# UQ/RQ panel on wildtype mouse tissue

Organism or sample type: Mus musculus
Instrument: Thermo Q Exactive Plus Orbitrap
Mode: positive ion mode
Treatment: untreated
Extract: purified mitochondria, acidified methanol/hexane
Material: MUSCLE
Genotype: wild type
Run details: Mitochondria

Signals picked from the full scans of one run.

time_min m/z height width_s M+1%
9.51 673.531 1.4e4 4 -
9.51 945.720 1.4e4 6 -
9.51 656.525 1.7e4 26 -
9.51 891.682 2.0e4 1 -
9.51 774.585 1.5e4 9 -
9.52 610.633 4.9e4 1 -
9.52 689.528 1.6e4 6 -
9.52 721.498 1.4e4 4 -
9.52 935.715 2.4e4 9 -
9.52 871.729 2.1e4 1 -
9.52 702.527 1.7e4 2 -
9.52 730.564 2.0e4 11 -
9.52 915.700 1.4e4 12 -
9.53 682.482 1.7e4 4 -
9.53 700.558 1.5e4 7 -
9.53 924.758 1.8e4 4 82
9.53 601.474 1.5e4 1 -
9.53 836.580 1.5e4 9 -
9.54 918.705 1.7e4 2 -
9.54 892.688 1.6e4 14 -
9.54 907.675 2.8e4 1 52
9.54 638.619 2.4e4 8 -
9.54 751.526 2.0e4 8 -
9.54 682.490 1.7e4 2 -
9.54 811.568 1.4e4 1 -
9.54 788.608 1.8e4 12 -
9.54 702.538 1.8e4 2 -
9.54 649.438 1.5e4 1 -
9.54 938.719 1.4e4 4 -
9.55 907.665 2.5e4 2 -
9.55 732.559 1.9e4 2 -
9.55 933.698 1.6e4 7 -
9.55 777.581 1.5e4 5 -
9.55 792.590 2.0e4 10 -
9.55 934.690 1.5e4 6 -
9.55 880.621 1.4e4 3 -
9.55 936.715 1.6e4 13 -
9.56 704.517 1.7e4 5 -
9.56 601.467 1.8e4 7 -
9.56 924.748 1.8e4 2 -
9.56 898.744 2.6e4 10 -
9.56 913.717 2.3e4 6 -
9.56 659.511 1.4e4 17 -
9.57 751.518 1.8e4 1 -
9.57 753.507 1.5e4 1 -
9.58 910.701 2.2e4 15 -
9.58 924.757 1.8e4 2 -
9.58 610.618 4.5e4 1 -
9.58 753.514 2.0e4 12 -
9.58 710.512 1.9e4 9 -
9.58 648.475 1.4e4 3 -
9.58 656.536 1.4e4 1 -
9.58 865.669 1.4e4 5 -
9.58 669.424 2.2e4 15 -
9.58 871.719 2.1e4 5 -
9.58 605.528 1.9e4 6 -
9.58 879.602 1.8e4 4 -
9.58 713.442 1.7e4 11 -
9.59 635.463 3.3e4 292 -
9.59 891.687 2.5e4 10 -
9.59 937.713 2.5e4 6 -
9.59 817.447 1.9e4 5 30
9.59 811.564 1.6e4 2 -
9.59 617.470 1.6e4 11 -
9.59 693.478 1.5e4 3 -
9.59 726.457 2.6e4 23 -
9.59 727.462 2.4e4 9 -
9.59 912.710 2.3e4 9 -
9.59 943.714 1.6e4 6 -
9.59 863.617 1.5e4 11 -
9.59 682.484 2.0e4 6 -
9.60 811.550 1.4e4 1 -
9.60 791.559 1.4e4 2 -
9.61 702.536 1.8e4 4 -
9.61 645.506 1.7e4 7 -
9.61 619.437 1.4e4 9 -
9.61 907.673 2.4e4 8 -
9.61 791.549 1.5e4 2 -
9.62 677.484 1.8e4 18 -
9.62 689.531 1.6e4 2 -
9.62 605.419 1.8e4 12 -
9.63 673.525 1.6e4 4 -
9.63 610.633 4.8e4 5 -
9.63 935.717 2.3e4 7 -
9.63 879.610 1.8e4 2 67
9.63 750.519 2.4e4 1 -
9.63 817.448 1.6e4 1 -
9.63 762.560 1.6e4 9 -
9.64 666.637 2.4e4 11 -
9.64 730.563 1.8e4 2 -
9.64 835.586 1.7e4 2 -
9.64 690.523 1.4e4 9 -
9.64 937.717 2.2e4 5 -
9.64 886.700 1.4e4 2 -
9.64 908.686 1.4e4 4 -
9.64 841.674 1.4e4 2 -
9.64 917.704 2.4e4 4 -
9.64 871.724 2.1e4 5 -
9.64 924.756 1.8e4 2 -
9.64 841.661 1.5e4 2 -
